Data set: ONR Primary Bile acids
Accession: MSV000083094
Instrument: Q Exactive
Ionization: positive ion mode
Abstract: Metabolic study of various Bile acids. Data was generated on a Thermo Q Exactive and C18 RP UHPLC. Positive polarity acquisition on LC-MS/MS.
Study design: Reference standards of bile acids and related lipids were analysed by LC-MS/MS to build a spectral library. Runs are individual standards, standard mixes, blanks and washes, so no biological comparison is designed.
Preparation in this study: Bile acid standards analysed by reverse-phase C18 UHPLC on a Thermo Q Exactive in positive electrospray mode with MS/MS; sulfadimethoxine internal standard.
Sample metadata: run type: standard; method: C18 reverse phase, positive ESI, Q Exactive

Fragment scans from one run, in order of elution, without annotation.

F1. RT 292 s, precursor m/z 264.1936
peak_list:
  73.9851: 7
  84.9599: 35
  180.8041: 7
  208.8828: 11
  226.8933: 13
  240.9088: 9
  258.8810: 10
  264.1938: 100

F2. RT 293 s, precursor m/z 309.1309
peak_list:
  141.9590: 5
  159.9696: 5
  220.7826: 4
  294.7750: 5
  309.1311: 100

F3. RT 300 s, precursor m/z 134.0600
peak_list:
  64.9284: 4
  92.9002: 9
  93.0099: 5
  107.0072: 27
  111.0439: 4
  116.0125: 28
  121.0045: 24
  130.0099: 100
  134.0600: 16

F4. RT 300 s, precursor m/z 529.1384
peak_list:
  84.9599: 8
  207.0325: 5
  225.0437: 35
  243.0539: 17
  251.0227: 30
  269.0333: 65
  307.0486: 100
  308.0515: 7
  325.0595: 88
  326.0629: 4

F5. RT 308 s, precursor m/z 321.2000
peak_list:
  136.9211: 6
  274.8520: 31
  321.2037: 100

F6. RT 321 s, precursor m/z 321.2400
peak_list:
  60.0293: 4
  80.9483: 6
  242.9758: 4
  274.8521: 21
  299.0604: 16
  321.2395: 100

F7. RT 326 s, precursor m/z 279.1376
peak_list:
  56.9652: 6
  80.9481: 7
  84.9598: 6
  184.0957: 5
  204.0431: 8
  215.0955: 18
  233.1062: 88
  234.1073: 5
  251.1169: 100
  261.1221: 6

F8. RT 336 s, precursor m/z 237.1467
peak_list:
  82.9750: 7
  90.9770: 6
  105.8952: 6
  172.9530: 12
  195.0874: 11
  200.1869: 7
  213.9409: 8
  237.1465: 100

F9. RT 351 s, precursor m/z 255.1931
peak_list:
  84.9597: 10
  102.9704: 5
  158.9279: 5
  176.9374: 5
  177.0650: 5
  195.1383: 10
  204.9332: 8
  232.9282: 19
  250.9391: 28
  255.1930: 100

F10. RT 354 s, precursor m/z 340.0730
peak_list:
  77.9061: 4
  299.0617: 28
  300.0613: 49
  301.0583: 50
  340.0737: 100

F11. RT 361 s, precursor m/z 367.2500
peak_list:
  65.0317: 5
  86.8980: 4
  91.9805: 4
  184.0613: 5
  290.9951: 5
  310.1663: 6
  367.2448: 100

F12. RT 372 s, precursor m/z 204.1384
peak_list:
  72.9374: 7
  90.9477: 4
  113.9638: 100
  131.9743: 65
  154.9904: 12
  204.1385: 82

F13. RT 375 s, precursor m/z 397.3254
peak_list:
  56.0565: 5
  157.9719: 6
  217.0802: 5
  237.1058: 6
  364.6660: 6
  379.3154: 100
  380.3173: 12
  397.3246: 28

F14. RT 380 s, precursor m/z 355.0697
peak_list:
  91.0573: 100
  112.0439: 9
  138.1219: 9
  169.8277: 7
  241.7919: 8
  245.7434: 8
  285.0090: 36
  355.0703: 31

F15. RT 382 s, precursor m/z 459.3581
peak_list:
  77.9448: 1
  165.1414: 1
  216.8681: 1
  313.7043: 1
  459.3555: 100

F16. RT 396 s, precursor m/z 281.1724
peak_list:
  50.0229: 5
  55.0084: 6
  61.9982: 5
  82.9448: 8
  143.1359: 8
  281.1726: 100

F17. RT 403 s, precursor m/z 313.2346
peak_list:
  84.9600: 12
  153.0887: 100
  192.9109: 16
  210.9223: 12
  220.9065: 4
  238.9164: 5
  248.9001: 32
  266.9118: 20

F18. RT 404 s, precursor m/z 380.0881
peak_list:
  57.0705: 8
  149.0236: 9
  220.9518: 5
  222.9698: 16
  239.9661: 5
  248.9482: 7
  254.9587: 4
  266.9588: 100
  267.9619: 30
  323.0217: 5

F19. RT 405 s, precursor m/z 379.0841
peak_list:
  72.9377: 4
  149.0231: 6
  210.9692: 4
  222.9698: 11
  238.9639: 10
  248.9491: 15
  266.9586: 100
  267.9619: 5
  284.9684: 5
  323.0219: 10

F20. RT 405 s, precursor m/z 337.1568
peak_list:
  57.0705: 5
  89.0601: 4
  271.0993: 14
  273.1147: 21
  283.0311: 14
  291.1257: 76
  292.1291: 8
  299.0616: 100
  309.1341: 6
  314.1408: 8

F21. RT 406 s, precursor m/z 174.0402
peak_list:
  90.9034: 7
  92.9001: 5
  131.9302: 4
  133.9266: 4
  149.9406: 21
  150.9420: 4
  151.0244: 15
  151.9377: 22
  169.0349: 100
  170.0348: 5

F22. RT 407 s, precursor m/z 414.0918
peak_list:
  308.0624: 1
  414.0926: 100

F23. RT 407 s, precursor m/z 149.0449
peak_list:
  65.0390: 19
  73.0471: 10
  75.0261: 9
  91.0575: 37
  93.0376: 19
  98.0364: 5
  111.0441: 4
  121.0285: 100
  122.0317: 5
  149.0436: 88

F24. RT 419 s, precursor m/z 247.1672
peak_list:
  124.0871: 100
  177.0909: 3
  208.8839: 10
  225.0429: 26
  226.8938: 18
  227.0224: 4
  247.1696: 11

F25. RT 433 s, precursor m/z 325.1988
peak_list:
  66.0087: 2
  74.8987: 2
  83.0857: 2
  144.0506: 2
  251.2154: 2
  322.9655: 2
  325.1996: 100

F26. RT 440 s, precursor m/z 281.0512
peak_list:
  69.0703: 74
  91.0574: 74
  95.0161: 84
  95.0853: 73
  99.0446: 70
  109.1012: 92
  192.8992: 71
  225.1635: 71
  266.9990: 88
  281.0505: 100

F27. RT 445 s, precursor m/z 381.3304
peak_list:
  50.9327: 5
  129.0480: 11
  136.0938: 5
  138.1833: 5
  145.0429: 11
  146.1298: 5
  381.3316: 100

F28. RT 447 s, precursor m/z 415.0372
peak_list:
  64.9781: 4
  73.0472: 20
  91.0575: 100
  119.0858: 7
  120.0036: 5
  135.1172: 4
  152.1037: 4
  344.9773: 68
  345.9770: 7
  415.0392: 32

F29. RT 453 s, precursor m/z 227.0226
peak_list:
  55.0548: 28
  90.9767: 100
  184.2062: 26

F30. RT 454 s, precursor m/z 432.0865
peak_list:
  73.0471: 16
  91.0575: 100
  92.0561: 10
  93.0543: 15
  167.0558: 34
  168.0562: 11
  169.0521: 15
  360.0303: 16
  361.0270: 64
  362.0272: 30

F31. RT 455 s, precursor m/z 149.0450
peak_list:
  73.0471: 10
  75.0268: 7
  90.9036: 5
  91.0575: 39
  93.0370: 21
  105.9632: 9
  121.0285: 30
  123.9647: 15
  124.9682: 15
  149.0448: 100

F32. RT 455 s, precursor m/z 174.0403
peak_list:
  90.9034: 31
  92.9001: 18
  131.9299: 17
  133.9267: 17
  149.9406: 81
  150.9416: 18
  150.9658: 19
  151.9377: 100
  169.0348: 58
  169.9484: 13

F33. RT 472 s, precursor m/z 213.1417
peak_list:
  90.9034: 9
  131.9299: 31
  145.0432: 4
  148.9436: 9
  148.9688: 12
  149.9406: 100
  167.9509: 11
  172.9566: 8
  195.1314: 4
  213.1419: 17

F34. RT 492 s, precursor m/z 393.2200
peak_list:
  80.9479: 7
  108.8608: 7
  232.1095: 7
  307.1354: 12
  309.1517: 28
  311.1657: 15
  327.1619: 37
  329.1771: 100
  347.1886: 69
  370.7903: 8

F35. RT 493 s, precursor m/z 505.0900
peak_list:
  73.0471: 25
  91.0575: 94
  149.0452: 17
  167.0556: 80
  299.0615: 8
  301.0607: 7
  400.9862: 9
  402.9645: 9
  418.9957: 100
  419.9959: 9

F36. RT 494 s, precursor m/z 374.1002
peak_list:
  73.0471: 22
  91.0575: 100
  92.0562: 11
  93.0543: 26
  286.0099: 9
  287.0072: 33
  288.0073: 11
  305.0182: 9
  357.0686: 21
  358.0680: 12

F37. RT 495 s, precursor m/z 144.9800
peak_list:
  62.9295: 18
  103.9556: 10
  121.9662: 100
  144.9822: 3

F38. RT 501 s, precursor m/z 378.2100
peak_list:
  72.9375: 4
  243.0644: 4
  266.0641: 4
  333.1520: 7
  335.1677: 46
  336.1767: 4
  337.1819: 68
  353.1782: 7
  355.1927: 100
  356.1977: 7

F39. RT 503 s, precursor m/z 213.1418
peak_list:
  90.9034: 9
  129.0480: 7
  131.9298: 33
  145.0426: 9
  148.9437: 9
  148.9688: 6
  149.9405: 100
  167.9512: 11
  172.9565: 6
  213.1418: 24

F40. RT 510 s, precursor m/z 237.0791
peak_list:
  85.0926: 5
  90.9766: 15
  91.0574: 7
  91.0687: 5
  156.0403: 6
  166.9803: 6
  195.0872: 23
  223.0639: 12
  232.7421: 6
  237.0793: 100

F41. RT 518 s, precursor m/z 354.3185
peak_list:
  73.0470: 25
  79.0211: 33
  91.0573: 100
  93.0365: 38
  95.0159: 51
  117.0731: 30
  131.0884: 27
  268.9778: 17
  285.0082: 48
  331.3024: 22

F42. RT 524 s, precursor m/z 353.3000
peak_list:
  79.0211: 7
  80.9481: 5
  93.0366: 17
  95.0159: 21
  117.0728: 9
  132.9872: 6
  230.1396: 9
  313.2906: 6
  331.3026: 7
  353.3029: 100

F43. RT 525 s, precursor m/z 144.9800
peak_list:
  62.9295: 17
  103.9555: 10
  121.9662: 100

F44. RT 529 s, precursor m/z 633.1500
peak_list:
  54.0480: 6
  63.0377: 5
  87.0312: 5
  91.0574: 13
  111.0533: 6
  125.8726: 6
  301.0670: 7
  357.0710: 9
  599.5411: 8
  633.1526: 100

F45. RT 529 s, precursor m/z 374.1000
peak_list:
  73.0471: 23
  91.0574: 100
  92.0568: 13
  93.0544: 24
  270.9756: 12
  287.0074: 37
  288.0087: 13
  305.0179: 10
  357.0681: 29
  358.0697: 14

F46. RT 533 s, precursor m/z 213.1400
peak_list:
  88.0757: 10
  90.9033: 10
  129.0480: 18
  131.9299: 28
  145.0430: 24
  149.9404: 100
  167.9506: 9
  172.9566: 8
  195.1315: 15
  213.1419: 83

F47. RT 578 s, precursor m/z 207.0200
peak_list:
  115.9642: 100
  116.9719: 5
  133.9748: 50
  156.9913: 4
  165.9914: 6
  184.0020: 15

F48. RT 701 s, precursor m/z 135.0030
peak_list:
  64.9276: 100
  123.9644: 85
  135.0028: 6

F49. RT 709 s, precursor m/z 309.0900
peak_list:
  90.9769: 4
  121.9663: 5
  186.9933: 4
  227.0355: 14
  228.0192: 11
  229.0146: 12
  251.0342: 4
  268.0619: 100
  269.0655: 6
  309.0885: 11

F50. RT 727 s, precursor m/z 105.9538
peak_list:
  64.9276: 100
  64.9551: 5
  97.0077: 14

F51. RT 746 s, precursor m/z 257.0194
peak_list:
  84.9597: 6
  111.0894: 100
  115.9790: 6
  178.8930: 5
  189.0320: 31
  195.8962: 7
  208.8834: 5
  213.9062: 9
  251.8505: 17
  252.8492: 10
